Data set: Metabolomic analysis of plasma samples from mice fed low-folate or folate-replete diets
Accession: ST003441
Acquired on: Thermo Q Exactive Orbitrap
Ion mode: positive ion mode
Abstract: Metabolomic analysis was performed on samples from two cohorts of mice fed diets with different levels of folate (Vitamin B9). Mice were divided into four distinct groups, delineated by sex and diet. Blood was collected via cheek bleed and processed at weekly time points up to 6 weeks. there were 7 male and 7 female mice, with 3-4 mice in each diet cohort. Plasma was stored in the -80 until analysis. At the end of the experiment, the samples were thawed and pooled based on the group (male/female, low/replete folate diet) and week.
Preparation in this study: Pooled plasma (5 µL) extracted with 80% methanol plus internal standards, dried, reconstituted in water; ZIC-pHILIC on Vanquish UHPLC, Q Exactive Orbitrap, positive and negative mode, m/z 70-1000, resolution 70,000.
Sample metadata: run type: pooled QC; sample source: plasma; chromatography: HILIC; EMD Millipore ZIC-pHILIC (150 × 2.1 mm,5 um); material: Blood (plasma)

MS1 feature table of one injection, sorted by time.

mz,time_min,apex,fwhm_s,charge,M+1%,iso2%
198.087,0.95,3.8e4,15,-,-,-
166.061,0.97,3.9e4,13,-,-,-
474.893,0.99,5.4e4,35,-,-,-
194.137,0.99,5.4e4,51,-,-,-
300.144,0.99,4.5e4,57,-,-,-
760.581,0.99,3.9e4,15,-,-,-
156.110,0.99,3.9e4,56,-,-,-
190.117,1.01,5.2e4,44,-,-,-
517.904,1.01,4.0e4,10,-,-,-
179.107,1.01,3.8e4,10,-,-,-
591.922,1.07,4.9e4,77,-,-,-
124.112,1.07,4.6e4,23,-,-,-
231.159,1.07,4.2e4,40,-,-,-
102.128,1.09,3.8e4,32,-,-,-
212.011,1.11,7.5e4,9,-,-,-
146.081,1.11,4.6e4,27,-,-,-
212.178,1.13,1.3e5,38,-,-,-
199.217,1.13,6.3e4,46,-,-,-
155.118,1.13,4.6e4,7,-,-,-
71.085,1.13,4.4e4,15,-,-,-
212.116,1.13,4.4e4,32,-,-,-
273.134,1.13,4.2e4,24,-,-,-
131.086,1.13,3.7e4,16,-,-,-
293.174,1.15,5.1e4,50,-,-,-
123.081,1.15,4.1e4,27,-,-,-
212.103,1.17,2.2e5,74,-,-,-
237.911,1.17,8.8e4,56,-,-,-
413.266,1.17,5.3e4,57,-,-,-
165.077,1.17,4.6e4,36,-,-,-
252.159,1.17,4.1e4,23,-,-,-
251.054,1.19,5.4e4,21,-,-,-
150.121,1.19,5.3e4,29,-,-,-
186.113,1.19,4.5e4,23,-,-,-
249.123,1.19,4.5e4,22,-,-,-
182.118,1.19,4.4e4,38,-,-,-
212.014,1.21,1.1e5,12,-,-,-
212.078,1.21,5.5e4,17,-,-,-
72.044,1.21,4.2e4,21,-,-,-
304.248,1.25,5.6e4,55,-,-,-
138.091,1.25,4.8e4,12,-,-,-
164.093,1.25,4.4e4,52,-,-,-
182.093,1.25,4.1e4,7,-,-,-
164.082,1.25,3.9e4,22,-,-,-
151.098,1.27,2.9e5,5,-,-,-
115.087,1.27,9.0e4,22,-,-,-
167.093,1.27,6.2e4,16,-,-,-
176.093,1.27,6.0e4,28,-,-,-
119.082,1.29,5.2e4,11,-,-,-
358.162,1.29,4.8e4,19,-,-,-
128.107,1.29,4.8e4,15,-,-,-
211.097,1.29,4.8e4,17,-,-,-
300.928,1.29,4.5e4,34,-,-,-
248.151,1.29,3.8e4,10,-,-,-
157.084,1.31,3.7e4,18,-,-,-
71.086,1.33,5.3e4,18,-,-,-
277.180,1.33,5.2e4,12,-,-,-
113.060,1.33,3.9e4,12,-,-,-
153.077,1.33,3.8e4,17,-,-,-
128.082,1.35,2.9e5,9,-,-,-
153.114,1.35,2.7e5,12,-,-,-
111.092,1.35,2.4e5,13,-,-,-
172.072,1.35,2.4e5,5,-,-,-
137.082,1.35,2.4e5,5,-,-,-
163.098,1.35,1.5e5,10,-,-,-
138.103,1.35,1.4e5,5,-,-,-
139.098,1.35,7.1e4,22,-,-,-
144.077,1.35,6.7e4,23,-,-,-
202.108,1.35,5.8e4,21,-,-,-
157.170,1.35,5.5e4,81,-,-,-
231.136,1.35,5.4e4,12,-,-,-
187.004,1.35,5.2e4,13,-,-,-
188.092,1.35,5.0e4,12,-,-,-
188.129,1.35,4.8e4,80,-,-,-
161.082,1.35,4.3e4,18,-,-,-
169.072,1.35,4.3e4,43,-,-,-
186.160,1.35,4.2e4,22,-,-,-
234.149,1.35,3.9e4,26,-,-,-
81.070,1.35,3.9e4,16,-,-,-
142.061,1.35,3.9e4,7,-,-,-
141.102,1.35,3.8e4,7,-,-,-
198.149,1.37,4.1e4,15,-,-,-
131.090,1.39,4.2e4,22,-,-,-
211.108,1.39,3.8e4,15,-,-,-
127.106,1.41,5.4e4,22,-,-,-
111.117,1.41,5.2e4,24,-,-,-
251.185,1.41,4.4e4,17,-,-,-
216.124,1.41,4.4e4,38,-,-,-
271.118,1.41,3.9e4,23,-,-,-
392.960,1.41,3.8e4,24,-,-,-
211.144,1.41,3.7e4,30,-,-,-
120.081,1.43,3.7e4,10,-,-,-
210.186,1.45,4.4e4,47,-,-,-
153.128,1.50,3.9e4,17,-,-,-
287.221,1.50,3.9e4,23,-,-,-
87.175,1.54,2.8e5,5,-,-,-
909.546,1.54,1.8e5,8,-,-,-
625.518,1.54,1.8e5,7,-,-,-
902.574,1.54,1.6e5,8,-,-,-
212.081,1.54,1.5e5,57,-,-,-
84.056,1.54,1.3e5,24,-,-,-
601.519,1.54,1.2e5,9,-,-,-
576.501,1.54,1.2e5,7,-,-,-
89.841,1.56,2.5e5,5,-,-,-
87.397,1.56,2.1e5,5,-,-,-
876.558,1.56,2.0e5,13,-,-,-
603.535,1.56,1.5e5,11,-,-,-
665.499,1.56,1.3e5,5,-,-,-
859.531,1.56,1.2e5,7,-,-,-
431.384,1.56,1.1e5,7,-,-,-
195.123,1.56,1.1e5,24,-,-,-
880.587,1.56,9.5e4,5,-,-,-
71.085,1.56,5.7e4,11,-,-,-
87.286,1.57,3.2e5,8,-,-,-
628.194,1.57,3.1e5,8,1,38,51
599.503,1.57,3.0e5,9,1,33,-
702.212,1.57,2.8e5,7,1,53,32
92.844,1.57,2.2e5,5,-,-,-
792.551,1.57,2.1e5,16,1,74,-
740.522,1.57,1.9e5,15,1,57,-
634.540,1.57,1.8e5,21,-,-,-
610.539,1.57,1.6e5,25,-,-,-
860.541,1.57,1.6e5,11,-,-,-
90.289,1.57,1.5e5,5,-,-,-
429.372,1.57,1.4e5,15,-,-,-
776.231,1.57,1.3e5,7,3,85,-
211.181,1.57,1.2e5,69,-,-,-
685.202,1.57,1.1e5,9,-,-,-
674.285,1.57,9.5e4,8,-,-,-
86.726,1.57,7.4e4,6,-,-,-
766.536,1.59,2.3e5,14,-,-,-
836.544,1.59,2.3e5,22,1,54,-
794.566,1.59,2.1e5,13,-,-,-
730.537,1.59,2.0e5,17,-,-,-
754.536,1.59,1.8e5,19,-,-,-
463.130,1.59,1.6e5,9,-,-,-
445.120,1.59,1.4e5,9,-,-,-
884.544,1.59,1.3e5,9,1,81,-
607.459,1.59,1.2e5,7,-,-,-
724.526,1.59,1.2e5,11,-,-,-
179.126,1.59,1.2e5,7,-,-,-
84.060,1.59,1.1e5,6,-,-,-
90.401,1.59,1.0e5,5,-,-,-
766.572,1.61,3.0e5,15,1,69,-
798.597,1.61,2.9e5,15,-,-,-
554.176,1.61,2.7e5,12,1,47,-
818.604,1.61,2.4e5,14,-,-,-
839.631,1.61,2.3e5,16,1,45,-
89.728,1.61,2.2e5,13,-,-,-
89.953,1.61,2.1e5,15,-,-,-
87.061,1.61,2.1e5,15,-,-,-
744.589,1.61,2.0e5,26,-,-,-
389.112,1.61,1.9e5,10,-,-,-
92.508,1.61,1.9e5,9,-,-,-
752.557,1.61,1.8e5,16,-,-,-
790.573,1.61,1.7e5,14,-,-,-
536.166,1.61,1.7e5,18,-,-,-
775.601,1.61,1.7e5,26,-,-,-
86.727,1.61,1.5e5,8,-,-,-
857.583,1.61,1.5e5,19,-,-,-
862.627,1.61,1.5e5,12,-,-,-
748.526,1.61,1.4e5,12,-,-,-
742.537,1.61,1.4e5,11,-,-,-
820.618,1.61,1.4e5,25,-,-,-
684.201,1.61,1.3e5,18,-,-,-
878.570,1.61,1.3e5,11,-,-,-
92.620,1.61,1.1e5,5,-,-,-
575.504,1.61,1.0e5,8,-,-,-
339.289,1.61,9.2e4,12,-,-,-
759.108,1.61,9.2e4,10,-,-,-
430.380,1.63,3.1e5,12,-,-,-
742.574,1.63,2.8e5,7,1,35,-
858.592,1.63,2.1e5,13,-,-,-
90.290,1.63,1.9e5,6,-,-,-
248.059,1.63,1.4e5,20,-,-,-
729.590,1.63,1.3e5,16,-,-,-
758.013,1.63,1.3e5,17,-,-,-
212.013,1.63,1.3e5,26,-,-,-
610.183,1.63,1.0e5,16,-,-,-
78.174,1.63,1.0e5,7,-,-,-
135.117,1.63,9.8e4,12,-,-,-
90.288,1.63,7.2e4,11,-,-,-
195.641,1.63,6.9e4,6,-,-,-
85.842,1.63,6.4e4,7,-,-,-
758.624,1.65,2.9e5,20,-,-,-
731.605,1.65,2.2e5,15,-,-,-
689.558,1.65,1.9e5,20,1,66,-
731.540,1.65,1.5e5,10,-,-,-
84.506,1.65,1.5e5,23,-,-,-
969.655,1.65,1.3e5,17,-,-,-
84.731,1.65,1.0e5,8,-,-,-
172.097,1.65,1.0e5,15,-,-,-
140.011,1.65,9.9e4,12,-,-,-
196.649,1.65,8.9e4,7,-,-,-
758.510,1.67,2.5e5,13,-,-,-
856.579,1.67,2.4e5,21,-,-,-
87.509,1.67,2.3e5,20,-,-,-
90.064,1.67,2.2e5,16,-,-,-
796.617,1.67,1.9e5,27,1,59,-
224.063,1.67,1.8e5,13,-,-,-
399.250,1.67,1.6e5,17,-,-,-
312.326,1.67,1.5e5,12,-,-,-
87.623,1.67,1.5e5,8,-,-,-
90.176,1.67,1.5e5,21,-,-,-
298.082,1.67,1.5e5,10,-,-,-
161.096,1.67,1.4e5,12,-,-,-
864.575,1.67,1.2e5,30,-,-,-
745.592,1.67,1.2e5,19,-,-,-
117.070,1.67,1.1e5,24,-,-,-
87.734,1.67,7.6e4,10,-,-,-
611.183,1.67,7.5e4,12,-,-,-
785.650,1.69,2.8e5,21,-,-,-
338.341,1.69,2.3e5,19,-,-,-
860.614,1.69,2.2e5,16,-,-,-
758.476,1.69,1.7e5,6,-,-,-
765.524,1.69,1.7e5,14,-,-,-
281.051,1.69,1.6e5,17,-,-,-
189.641,1.69,1.5e5,19,-,-,-
95.085,1.69,1.0e5,26,-,-,-
466.175,1.69,8.9e4,9,-,-,-
675.542,1.69,8.9e4,13,-,-,-
636.555,1.71,2.2e5,10,-,-,-
824.615,1.71,2.0e5,22,1,61,-
346.168,1.71,1.8e5,9,-,-,-
284.295,1.71,1.7e5,17,-,-,-
796.524,1.71,1.7e5,23,-,-,-
819.607,1.71,1.5e5,12,-,-,-
822.597,1.71,1.5e5,16,-,-,-
795.571,1.71,1.4e5,16,-,-,-
732.607,1.71,1.4e5,16,-,-,-
92.731,1.71,1.3e5,15,-,-,-
225.061,1.71,1.2e5,15,-,-,-
452.322,1.71,1.0e5,15,-,-,-
169.122,1.71,9.4e4,10,-,-,-
128.071,1.71,9.4e4,6,-,-,-
801.618,1.73,2.7e5,19,-,-,-
315.174,1.73,2.1e5,14,-,-,-
281.247,1.73,1.9e5,19,-,-,-
90.290,1.73,1.8e5,5,-,-,-
295.226,1.73,1.7e5,16,-,-,-
184.070,1.73,1.6e5,17,-,-,-
245.226,1.73,1.5e5,15,-,-,-
253.216,1.73,1.5e5,7,-,-,-
799.667,1.73,1.3e5,8,-,-,-
78.174,1.73,1.1e5,10,-,-,-
608.465,1.73,1.0e5,8,-,-,-
141.091,1.73,8.0e4,12,-,-,-
265.252,1.75,2.9e5,14,-,-,-
299.062,1.75,2.0e5,19,-,-,-
322.077,1.75,2.0e5,10,-,-,-
299.258,1.75,1.9e5,15,-,-,-
355.070,1.75,1.8e5,21,-,-,-
357.049,1.75,1.3e5,13,-,-,-
638.571,1.75,1.3e5,21,-,-,-
778.535,1.75,1.2e5,14,-,-,-
821.622,1.75,1.0e5,14,-,-,-
90.401,1.75,1.0e5,12,-,-,-
86.727,1.75,9.4e4,6,-,-,-
264.090,1.75,8.3e4,9,-,-,-
160.097,1.75,8.0e4,9,-,-,-
254.248,1.77,3.1e5,17,-,-,-
787.663,1.77,2.5e5,28,-,-,-
303.232,1.77,2.0e5,14,-,-,-
421.318,1.77,2.0e5,15,-,-,-
799.601,1.77,1.5e5,19,-,-,-
392.254,1.77,1.4e5,10,-,-,-
267.172,1.77,1.3e5,10,-,-,-
251.000,1.77,1.3e5,29,-,-,-
299.079,1.77,1.1e5,10,-,-,-
171.138,1.79,2.6e5,21,-,-,-
746.604,1.79,2.3e5,17,-,-,-
453.368,1.79,1.8e5,9,-,-,-
553.406,1.79,1.7e5,20,-,-,-
503.297,1.79,1.2e5,13,-,-,-
179.143,1.79,1.1e5,13,-,-,-
572.371,1.79,1.1e5,20,-,-,-
121.028,1.79,1.0e5,12,-,-,-
166.063,1.79,7.1e4,12,-,-,-
271.227,1.81,1.5e5,19,-,-,-
264.240,1.81,1.4e5,14,-,-,-
90.290,1.81,1.4e5,14,-,-,-
567.325,1.81,1.4e5,20,-,-,-
415.211,1.81,1.1e5,14,-,-,-
296.185,1.81,9.4e4,7,-,-,-
536.372,1.81,9.4e4,9,-,-,-
297.242,1.83,2.7e5,14,-,-,-
344.243,1.83,2.6e5,14,-,-,-
252.232,1.83,2.3e5,14,-,-,-
192.138,1.83,1.6e5,21,-,-,-
539.390,1.83,1.4e5,16,-,-,-
816.639,1.83,1.3e5,28,-,-,-
331.002,1.83,1.3e5,28,-,-,-
195.138,1.83,1.3e5,26,-,-,-
315.252,1.83,1.3e5,20,-,-,-
292.227,1.83,9.6e4,15,-,-,-
294.242,1.85,2.7e5,18,-,-,-
239.128,1.85,1.9e5,6,-,-,-
80.049,1.85,1.8e5,7,-,-,-
225.148,1.85,1.5e5,13,-,-,-
280.235,1.85,1.0e5,13,-,-,-
121.101,1.85,8.6e4,7,-,-,-
502.293,1.87,3.0e5,20,-,-,-
278.248,1.87,2.8e5,20,-,-,-
253.143,1.87,2.3e5,9,-,-,-
316.284,1.87,2.1e5,18,-,-,-
211.169,1.87,1.8e5,27,-,-,-
229.199,1.87,1.6e5,27,-,-,-
426.357,1.87,1.6e5,15,-,-,-
281.175,1.87,1.4e5,13,-,-,-
223.169,1.87,1.4e5,31,-,-,-
158.118,1.87,1.3e5,6,-,-,-
268.154,1.87,1.3e5,7,-,-,-
301.041,1.87,1.2e5,9,-,-,-
309.227,1.87,8.9e4,9,-,-,-
167.034,1.87,8.7e4,13,-,-,-
193.122,1.87,8.5e4,9,-,-,-
269.099,1.89,2.0e5,21,-,-,-
312.253,1.89,1.9e5,19,-,-,-
172.170,1.89,1.7e5,20,-,-,-
277.216,1.89,1.7e5,19,-,-,-
524.330,1.89,1.5e5,15,-,-,-
480.309,1.89,1.4e5,13,-,-,-
167.107,1.89,1.3e5,16,-,-,-
113.060,1.89,1.3e5,13,-,-,-
401.247,1.89,1.2e5,19,-,-,-
332.279,1.89,1.2e5,14,-,-,-
508.376,1.89,1.2e5,16,-,-,-
144.985,1.89,1.1e5,20,-,-,-
398.326,1.89,8.2e4,12,-,-,-
454.293,1.90,3.1e5,16,-,-,-
217.107,1.90,3.0e5,16,-,-,-
296.131,1.90,2.3e5,12,-,-,-
527.380,1.90,2.3e5,19,-,-,-
508.340,1.90,2.1e5,16,-,-,-
549.375,1.90,2.1e5,25,-,-,-
590.321,1.90,2.1e5,19,-,-,-
815.693,1.90,2.0e5,34,-,-,-
400.342,1.90,1.7e5,15,-,-,-
812.673,1.90,1.7e5,19,-,-,-
314.269,1.90,1.7e5,22,-,-,-
98.984,1.90,1.5e5,26,-,-,-
151.112,1.90,1.5e5,24,-,-,-
200.165,1.90,1.4e5,20,-,-,-
221.154,1.90,1.3e5,32,-,-,-
252.159,1.90,1.2e5,18,-,-,-
496.050,1.90,1.2e5,12,-,-,-
214.180,1.90,1.2e5,16,-,-,-
251.200,1.90,1.2e5,22,-,-,-
506.363,1.90,1.0e5,18,-,-,-
599.319,1.90,9.5e4,14,-,-,-
225.043,1.90,8.0e4,10,-,-,-
369.351,1.92,3.0e5,58,1,33,-
254.211,1.92,2.4e5,9,-,-,-
496.637,1.92,1.5e5,15,-,-,-
502.330,1.92,1.5e5,13,-,-,-
123.117,1.92,1.4e5,41,-,-,-
328.248,1.92,1.3e5,18,-,-,-
104.105,1.92,1.3e5,21,-,-,-
87.044,1.92,1.3e5,18,-,-,-
197.154,1.92,1.1e5,6,-,-,-
342.227,1.92,1.1e5,11,-,-,-
157.170,1.92,7.5e4,9,-,-,-
254.140,1.92,6.7e4,8,-,-,-
110.071,1.94,3.1e5,7,-,-,-
255.159,1.94,2.9e5,11,-,-,-
251.185,1.94,2.3e5,8,-,-,-
84.056,1.94,2.3e5,6,-,-,-
122.071,1.94,2.3e5,11,-,-,-
534.296,1.94,1.9e5,18,-,-,-
707.426,1.94,1.8e5,16,-,-,-
118.065,1.94,1.5e5,36,-,-,-
207.174,1.94,1.2e5,17,-,-,-
104.107,1.94,1.2e5,27,-,-,-
330.264,1.94,1.1e5,22,-,-,-
161.096,1.94,9.3e4,12,-,-,-
799.669,1.94,8.6e4,13,-,-,-
139.075,1.94,7.7e4,12,-,-,-
482.360,1.96,2.9e5,20,-,-,-
520.381,1.96,2.6e5,18,-,-,-
272.222,1.96,1.9e5,6,-,-,-
181.086,1.96,1.6e5,7,-,-,-
310.237,1.96,1.6e5,16,-,-,-
564.359,1.96,1.6e5,9,-,-,-
268.227,1.96,1.5e5,15,-,-,-
123.080,1.96,1.3e5,16,-,-,-
223.097,1.96,1.2e5,8,-,-,-
731.427,1.96,1.2e5,16,-,-,-
540.366,1.96,1.1e5,21,-,-,-
252.078,1.96,1.0e5,12,-,-,-
220.089,1.98,3.0e5,13,-,-,-
598.317,1.98,2.1e5,22,-,-,-
575.320,1.98,1.3e5,20,-,-,-
115.075,1.98,1.2e5,23,-,-,-
212.015,1.98,1.2e5,17,-,-,-
336.181,1.98,1.1e5,8,-,-,-
139.112,1.98,1.0e5,34,-,-,-
520.657,1.98,8.9e4,6,-,-,-
875.786,1.98,8.7e4,8,-,-,-
468.309,2.00,2.5e5,18,-,-,-
265.180,2.00,1.6e5,19,-,-,-
478.329,2.00,1.5e5,6,-,-,-
